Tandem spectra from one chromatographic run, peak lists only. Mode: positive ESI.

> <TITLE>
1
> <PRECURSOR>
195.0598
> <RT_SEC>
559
M/Z	Abundance
68.9935	33
80.9961	10
83.0122	73
108.9966	26
110.0291	219
111.0151	12
111.0333	12
123.0032	147
138.0296	1000
139.0322	42
195.0593	284
END

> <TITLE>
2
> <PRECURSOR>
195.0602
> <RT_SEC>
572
M/Z	Abundance
72.8862	16
80.9956	14
83.0123	45
88.9211	11
90.9021	19
108.9980	36
110.0293	193
111.0135	13
123.0032	118
131.9244	12
132.9205	78
138.0299	1000
139.0334	59
149.9382	10
150.9343	88
195.0602	293
END

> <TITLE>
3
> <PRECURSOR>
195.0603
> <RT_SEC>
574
M/Z	Abundance
68.9931	16
70.9063	15
72.8863	14
83.0125	56
90.9016	30
108.9971	46
110.0295	241
111.0132	14
111.0313	11
111.9423	12
123.0034	124
131.9235	24
132.9210	97
138.0299	1000
139.0322	45
142.9187	24
148.9328	11
149.9373	30
150.9343	115
155.9421	16
168.9482	16
195.0602	271
END

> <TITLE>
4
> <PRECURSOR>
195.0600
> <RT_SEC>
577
M/Z	Abundance
70.9063	34
72.8863	41
83.0119	66
88.9214	13
90.9016	52
100.8990	14
108.9156	13
108.9977	44
110.0293	241
111.0137	16
123.0033	136
130.9253	17
132.9205	202
138.0296	1000
139.0321	63
142.9183	49
148.9352	24
150.9345	242
155.9410	19
168.9479	35
173.9536	22
195.0600	300
END

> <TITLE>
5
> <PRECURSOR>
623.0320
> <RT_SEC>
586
M/Z	Abundance
289.9253	48
331.9403	83
333.9370	38
351.9494	58
393.9600	154
413.9682	89
415.9619	87
455.9798	130
457.9772	39
475.9863	159
477.9839	266
540.0026	792
541.0067	70
558.0138	272
623.0312	1000
END

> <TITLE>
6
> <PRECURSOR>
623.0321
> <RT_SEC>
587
M/Z	Abundance
289.9253	64
331.9385	94
351.9447	71
393.9616	117
413.9673	92
415.9633	111
455.9821	149
457.9718	49
475.9891	165
477.9835	360
540.0029	791
541.0042	105
558.0158	307
623.0319	1000
END

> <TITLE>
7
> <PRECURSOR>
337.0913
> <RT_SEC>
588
M/Z	Abundance
98.9312	356
116.9453	345
119.9184	91
134.9577	134
179.9341	188
195.0581	69
197.9497	356
198.9631	58
202.0093	63
215.9599	172
216.9249	62
234.9390	83
250.9576	146
252.9503	249
256.9432	161
270.9631	67
274.9570	424
277.0515	75
292.9686	1000
294.9742	60
313.0880	77
337.0947	164
END

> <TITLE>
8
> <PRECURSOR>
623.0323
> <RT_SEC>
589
M/Z	Abundance
289.9250	63
331.9386	95
333.9342	40
351.9469	52
353.9427	42
393.9612	143
413.9679	104
415.9637	112
455.9815	135
457.9786	47
475.9875	148
477.9842	289
540.0035	808
541.0063	100
558.0154	291
623.0335	1000
END

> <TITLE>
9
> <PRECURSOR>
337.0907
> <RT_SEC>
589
M/Z	Abundance
98.9310	888
101.9055	171
116.9445	525
119.9214	108
134.9585	249
160.9682	247
179.9341	160
192.9240	104
195.0586	213
197.9474	333
208.9363	114
214.9299	132
215.9619	399
234.9352	188
250.9533	158
252.9503	247
256.9445	247
270.9619	159
274.9563	423
277.0521	112
292.9686	1000
337.0941	416
END

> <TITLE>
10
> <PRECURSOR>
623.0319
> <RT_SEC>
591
M/Z	Abundance
289.9264	57
331.9395	91
351.9476	64
353.9431	49
393.9587	161
395.9563	39
413.9682	103
415.9653	150
455.9794	216
457.9773	49
475.9890	192
477.9833	330
478.9846	39
540.0033	909
541.0042	86
558.0150	295
623.0325	1000
END

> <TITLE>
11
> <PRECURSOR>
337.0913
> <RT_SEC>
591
M/Z	Abundance
98.9309	594
101.9059	322
116.9458	425
119.9193	170
134.9591	232
138.0275	112
152.9734	148
160.9699	339
179.9360	334
195.0597	351
197.9468	404
198.9404	121
215.9581	328
216.9535	119
252.9491	230
256.9443	257
257.0382	153
274.9573	493
277.0522	152
292.9685	1000
293.9714	134
337.0879	343
END

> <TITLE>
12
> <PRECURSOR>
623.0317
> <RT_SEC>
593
M/Z	Abundance
289.9265	39
331.9401	81
351.9461	56
393.9625	132
413.9672	93
415.9624	114
455.9813	141
457.9767	49
475.9863	161
477.9831	286
540.0027	765
541.0048	77
558.0153	286
623.0322	1000
END

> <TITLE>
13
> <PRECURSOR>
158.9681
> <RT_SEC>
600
M/Z	Abundance
71.9028	53
72.8879	148
78.9736	155
90.9030	188
91.0106	58
91.9051	81
98.0532	56
98.9334	1000
100.9030	70
102.9023	59
111.0180	87
115.0156	75
116.9488	415
130.0293	55
132.0470	53
133.8943	61
133.9272	55
134.9626	259
146.0508	117
148.9323	80
150.9350	109
152.9805	73
END

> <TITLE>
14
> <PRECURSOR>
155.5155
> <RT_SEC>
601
M/Z	Abundance
70.9092	185
72.8882	521
78.9744	95
88.9238	70
90.9035	677
91.9077	48
98.9304	94
100.9007	221
108.9189	180
113.9242	115
116.9358	51
116.9503	76
129.9611	36
130.9285	63
131.9379	70
132.9243	837
134.9598	66
138.0922	49
142.9214	217
148.9400	99
150.9379	1000
151.9411	99
END

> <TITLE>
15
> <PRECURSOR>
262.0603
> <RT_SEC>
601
M/Z	Abundance
98.9334	1000
99.9361	34
102.9269	32
104.9523	29
116.9479	448
134.9628	294
138.0317	38
139.9685	55
152.9760	166
158.9672	160
160.9607	33
175.9967	41
176.9825	208
182.9825	57
185.9728	30
194.9960	164
195.0633	106
198.9485	34
200.9909	121
202.9833	26
216.9601	40
220.9907	25
END

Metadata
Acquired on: impact HD
Run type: medium control
Extract: 50% methanol in water
Time: day 2
Material: ground coffee culture extract
Project: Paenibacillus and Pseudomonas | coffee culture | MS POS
